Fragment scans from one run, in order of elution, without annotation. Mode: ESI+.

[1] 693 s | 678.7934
strong (>30%): 365.132 676.777 677.112
medium (5-30%): 337.102 338.104 366.135 409.262 438.282 496.325 661.777
weak (<5%): 115.074 379.235 380.238 389.244 409.767 437.271 445.268 447.288 467.805 495.311 495.817 662.434

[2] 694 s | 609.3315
strong (>30%): 609.333
medium (5-30%): 607.317
weak (<5%): 115.963 158.967 161.013 226.949 607.497

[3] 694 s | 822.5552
strong (>30%): 822.556
medium (5-30%): 667.441 687.120
weak (<5%): 226.947 667.770 668.120 686.456 686.784 687.803 764.180 764.524 764.851

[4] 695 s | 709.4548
strong (>30%): 365.133 686.793 687.127 687.460
medium (5-30%): 366.136 667.779 686.120 686.454 687.793 688.131 707.156 707.478
weak (<5%): 496.323 667.454 668.111 681.119 681.795 688.458 691.789 705.799 706.131

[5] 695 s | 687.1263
strong (>30%): 687.127
weak (<5%): 667.446 667.777 668.113 685.426

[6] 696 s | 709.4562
strong (>30%): 686.792 687.126 687.461 687.794
medium (5-30%): 365.131 366.136 686.120 686.455 688.126
weak (<5%): 337.099 667.445 667.777 668.108 668.451 681.121 688.459 706.131 707.156 707.486

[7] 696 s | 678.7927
strong (>30%): 365.132 676.776 677.109
medium (5-30%): 117.090 313.195 337.100 351.222 366.134 380.240 389.247 409.260 409.762 438.281 438.784 447.288 467.304 467.803 496.323 496.825 505.328 525.342 661.439

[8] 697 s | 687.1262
strong (>30%): 687.126
weak (<5%): 667.446 667.779 685.431

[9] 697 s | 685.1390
strong (>30%): 175.131 380.242 409.265 438.278 447.291 467.305 496.328 505.327 525.347 554.373 563.369 621.411 667.440 667.779

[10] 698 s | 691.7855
strong (>30%): 688.128 688.462 691.788
medium (5-30%): 667.444 667.780 668.113 668.445 687.468 687.793 688.795 689.129
weak (<5%): 216.922 337.094 668.783 669.119 687.117

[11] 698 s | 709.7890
strong (>30%): 686.792 687.126 687.461
medium (5-30%): 365.132 687.795 688.128
weak (<5%): 366.132 686.118 686.456 706.139 706.471 707.479

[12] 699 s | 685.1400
strong (>30%): 351.217 380.237 409.261 438.279 438.780 447.289 467.302 467.808 496.323 525.344 621.409 667.450 667.777 679.455 681.817 682.133 682.609

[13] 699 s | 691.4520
strong (>30%): 687.796 688.130 688.465
medium (5-30%): 687.126 687.459 688.800 691.451
weak (<5%): 667.447 667.778 668.116 689.139

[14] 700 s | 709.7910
strong (>30%): 686.793 687.127 687.462 687.797
medium (5-30%): 365.132 688.133
weak (<5%): 686.118 686.460 688.459 706.138 706.473 707.150

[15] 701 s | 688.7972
strong (>30%): 686.793 687.128
weak (<5%): 686.455

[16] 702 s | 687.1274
strong (>30%): 686.793 687.127 687.462
weak (<5%): 686.121 686.454

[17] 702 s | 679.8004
strong (>30%): 117.090 337.101 351.220 365.132 380.241 389.247 409.262 409.765 438.283 438.784 447.287 467.306 467.805 496.324 496.826 505.329 525.345 554.364
medium (5-30%): 175.132 313.195 525.846 554.867

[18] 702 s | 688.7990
strong (>30%): 686.792 687.127

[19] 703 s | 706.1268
strong (>30%): 686.792 687.127 687.462
medium (5-30%): 365.131 687.796 688.129

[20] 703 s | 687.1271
strong (>30%): 686.792 687.127 687.462
weak (<5%): 686.124 686.453

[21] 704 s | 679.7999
strong (>30%): 117.090 175.131 337.103 351.221 365.133 380.242 380.744 389.246 409.262 409.764 438.283 438.784 447.288 467.304 467.806 496.324 496.824 505.329 525.344 554.365
medium (5-30%): 331.207 525.847

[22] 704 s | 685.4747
strong (>30%): 331.205 380.243 389.250 409.261 438.284 438.784 447.289 467.301 496.324 505.330 525.344 525.852 554.357 563.370 621.409 679.457 682.613

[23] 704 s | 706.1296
strong (>30%): 686.793 687.127 687.462 706.136
medium (5-30%): 365.132 687.798 688.127
weak (<5%): 366.136

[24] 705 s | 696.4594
strong (>30%): 696.459
medium (5-30%): 226.946 408.258 496.323 681.120 681.460 692.782 693.120
weak (<5%): 341.208 438.282 447.289 466.296 505.338 524.839 693.457 694.143

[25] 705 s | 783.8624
strong (>30%): 783.864
medium (5-30%): 686.793 687.126 687.463
weak (<5%): 187.034 226.950 337.100 687.797 781.180 781.487 782.185

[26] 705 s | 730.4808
strong (>30%): 686.793 687.127 687.463 730.482
medium (5-30%): 229.099 686.438 687.800 688.141 705.805 706.131 706.482
weak (<5%): 129.985 216.922 226.945 337.091 705.472 706.813 711.144

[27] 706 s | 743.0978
strong (>30%): 686.791 687.125 687.462 687.797
medium (5-30%): 688.134
weak (<5%): 216.921 226.951 686.721 688.466

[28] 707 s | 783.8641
strong (>30%): 783.864
medium (5-30%): 686.793 687.129 687.469 687.792 781.172 782.182
weak (<5%): 129.989 187.035 226.949 514.414 781.645

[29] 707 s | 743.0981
strong (>30%): 686.790 687.128 687.461 687.795
medium (5-30%): 688.139
weak (<5%): 688.465 691.454

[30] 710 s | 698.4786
strong (>30%): 696.125 696.461 696.793
medium (5-30%): 226.949 437.276 438.277 681.136
weak (<5%): 115.075 117.091 233.077 341.216 380.253 408.263 445.272 495.321 496.327 524.345 524.848 525.345 553.366 680.805 681.455

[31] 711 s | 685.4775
strong (>30%): 117.090 380.242 389.248 409.265 438.283 438.788 447.289 467.304 467.804 496.324 496.828 505.330 525.345 554.367 563.371 621.410 679.458 682.604

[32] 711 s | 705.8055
strong (>30%): 686.794 687.129 687.463 705.804
medium (5-30%): 365.134 687.799 688.126
weak (<5%): 226.949 366.138

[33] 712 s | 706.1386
strong (>30%): 686.794 687.129 687.463 706.140
medium (5-30%): 365.133 687.798 688.130
weak (<5%): 226.951 366.135 688.464

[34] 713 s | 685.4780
strong (>30%): 331.207 351.221 380.240 389.247 409.265 438.285 438.785 447.291 467.307 496.327 505.327 525.346 554.365 621.418 679.456 680.454 681.804 682.125 682.214 682.605

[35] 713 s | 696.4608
strong (>30%): 696.462
weak (<5%): 115.073 158.965 226.949 350.218 379.237 387.238 408.758 409.260 437.270 445.273 447.282 466.299 466.799 467.297 495.318 496.331 553.866 661.451 680.791 681.125 681.468

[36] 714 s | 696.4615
strong (>30%): 696.462
medium (5-30%): 680.791 681.121
weak (<5%): 115.074 117.091 226.949 337.102 350.213 408.257 437.273 438.284 438.781 445.276 466.804 467.302 495.318 495.820 496.319 503.318 524.338 677.443 681.455

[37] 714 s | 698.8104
strong (>30%): 696.127 696.461 696.795
medium (5-30%): 697.129
weak (<5%): 226.950 380.238 387.231 408.250 466.293 466.799 503.320 661.443 680.795 681.124 681.454

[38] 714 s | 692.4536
strong (>30%): 688.470 688.801 689.137 692.457
medium (5-30%): 117.093 129.986 175.135 216.921 226.948 307.102 337.097 447.284 505.330 667.777 679.453 680.790 681.123 687.467 687.806 688.136 689.463 690.479

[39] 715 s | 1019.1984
strong (>30%): 1019.197
medium (5-30%): 687.126
weak (<5%): 64.978 226.950 265.956 337.102 686.794 687.461 688.132

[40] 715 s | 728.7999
strong (>30%): 686.792 687.130 687.468 705.474 705.804 706.139 706.477 706.812
medium (5-30%): 226.951 287.143 337.101 686.447 687.791 688.133 700.131 700.475 707.144 707.480 725.492 725.580 726.573
weak (<5%): 685.439

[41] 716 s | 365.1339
strong (>30%): 365.133
medium (5-30%): 105.035 129.986 158.965 226.947 243.099

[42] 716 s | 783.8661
strong (>30%): 783.867
medium (5-30%): 687.132
weak (<5%): 158.963 216.917 265.965 337.105 686.800 687.467 687.803 706.145 706.819 781.186 781.498 782.183

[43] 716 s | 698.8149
strong (>30%): 696.127 696.462 696.796
medium (5-30%): 226.951 409.258 467.302 697.129
weak (<5%): 115.077 117.089 380.242 387.232 408.259 437.279 438.283 466.298 496.326 503.313 524.342 525.349 680.785 681.125 681.467

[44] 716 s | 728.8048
strong (>30%): 686.796 705.469 705.802 706.142 706.479 706.810 707.146
medium (5-30%): 226.953 229.106 685.436 686.422 687.131 687.462 687.797 700.808 707.482 707.815 710.803 725.151 725.584
weak (<5%): 688.135 726.589

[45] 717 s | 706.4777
strong (>30%): 706.478
medium (5-30%): 686.797 687.131 687.466
weak (<5%): 226.949 365.134 366.137 687.800 688.137

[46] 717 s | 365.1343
strong (>30%): 365.134
medium (5-30%): 90.976 158.964 243.099
weak (<5%): 129.984 161.021

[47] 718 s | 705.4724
strong (>30%): 687.133 705.472
medium (5-30%): 365.135 686.797 687.464
weak (<5%): 158.962 226.951 337.104 366.139 467.302 496.325 505.327 686.510 687.800 688.135 688.467

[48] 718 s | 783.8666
strong (>30%): 783.868
weak (<5%): 90.976 206.892 226.949 337.103 371.242 467.307 468.311 554.368 612.413 686.799 687.127 687.471 687.787 705.472 705.809 706.145 706.483 764.833 781.178 781.841 782.172

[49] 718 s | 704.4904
strong (>30%): 365.134 686.797 687.132 687.467
medium (5-30%): 226.951 505.334 679.461 687.805 688.132
weak (<5%): 99.081 337.104 380.249 438.288 447.285 467.303 467.809 496.318 621.438

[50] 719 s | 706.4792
strong (>30%): 706.478
medium (5-30%): 686.800 687.132
weak (<5%): 365.133 366.136 687.466 687.800 688.137

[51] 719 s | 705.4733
strong (>30%): 705.471
medium (5-30%): 365.135 686.797 687.130 687.466
weak (<5%): 226.953 337.099 366.139 371.239 380.742 409.265 447.287 496.324 679.461 687.798 688.133 701.224

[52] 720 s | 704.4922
strong (>30%): 365.134 686.795 687.131 687.466
medium (5-30%): 226.953 366.140 371.240 380.249 389.249 409.267 438.287 445.268 467.305 496.324 496.832 505.332 621.420 687.802 701.505

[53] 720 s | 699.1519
strong (>30%): 438.284 467.306 696.130 696.463 696.794 697.132
medium (5-30%): 117.090 313.196 371.239 380.245 389.250 409.265 409.767 438.788 447.291 467.806 496.327 496.830 505.333 525.349 554.870 583.386

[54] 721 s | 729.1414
strong (>30%): 706.144 706.479 706.813
medium (5-30%): 687.132 705.476 705.810 707.147 707.483
weak (<5%): 226.952 685.437 686.791 687.463 707.818 710.806 725.489 725.599 725.822 726.158

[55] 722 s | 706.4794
strong (>30%): 706.480
weak (<5%): 365.135 686.794 687.134 687.469

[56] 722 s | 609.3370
strong (>30%): 609.337
medium (5-30%): 607.321

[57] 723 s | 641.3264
strong (>30%): 639.311 641.327
weak (<5%): 638.300

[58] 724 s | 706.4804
strong (>30%): 706.480
weak (<5%): 365.133 686.800 687.132

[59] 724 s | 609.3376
strong (>30%): 609.337
medium (5-30%): 607.323

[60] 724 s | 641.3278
strong (>30%): 639.312 641.327
weak (<5%): 638.301

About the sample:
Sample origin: Homo sapiens
Mass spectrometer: maXis
Run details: method: C18 RP-UHPLC, positive, Bruker maXis Impact; material: rectal swab; clinical group: pregnant; treatment: before probiotic supplement
Study: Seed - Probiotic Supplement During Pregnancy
